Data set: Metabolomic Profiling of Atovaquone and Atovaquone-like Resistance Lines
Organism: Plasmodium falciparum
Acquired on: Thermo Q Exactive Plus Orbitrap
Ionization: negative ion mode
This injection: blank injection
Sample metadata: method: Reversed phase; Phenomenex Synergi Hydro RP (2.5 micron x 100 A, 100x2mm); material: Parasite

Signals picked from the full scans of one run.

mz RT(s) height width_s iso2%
374.992 334 1.0e5 87 -
281.124 337 1.1e5 9 -
174.947 339 9.0e4 301 -
247.983 342 8.2e4 281 -
299.960 342 5.8e4 125 -
254.116 343 3.1e5 18 -
331.981 345 7.9e4 156 -
285.945 347 7.1e4 127 -
192.958 361 1.4e5 22 -
116.972 362 1.2e5 28 -
119.035 364 1.0e5 6 -
119.035 370 9.9e4 4 -
101.061 377 8.9e4 411 -
314.979 378 1.1e5 92 -
114.056 378 9.3e4 333 -
179.056 379 1.6e5 22 -
268.942 379 1.2e5 78 -
119.035 382 1.2e5 10 -
281.124 382 8.6e4 12 -
233.979 383 7.2e4 77 -
230.980 383 6.0e4 80 -
221.983 399 1.2e5 108 -
236.106 404 1.5e5 6 -
160.935 410 2.1e5 41 -
159.939 411 9.4e4 43 -
231.978 414 1.4e5 67 -
324.182 414 6.4e4 13 -
264.160 415 2.3e5 11 -
105.019 415 6.4e4 11 -
157.012 416 7.3e4 25 -
233.964 421 1.4e5 67 -
327.956 421 5.7e4 158 -
188.129 422 1.8e5 24 -
240.122 422 7.4e4 46 -
327.046 425 1.1e5 6 -
219.087 426 1.8e5 8 -
233.103 426 1.7e5 17 -
176.093 426 1.4e5 120 -
370.133 428 8.7e4 5 -
303.234 429 3.5e5 13 -
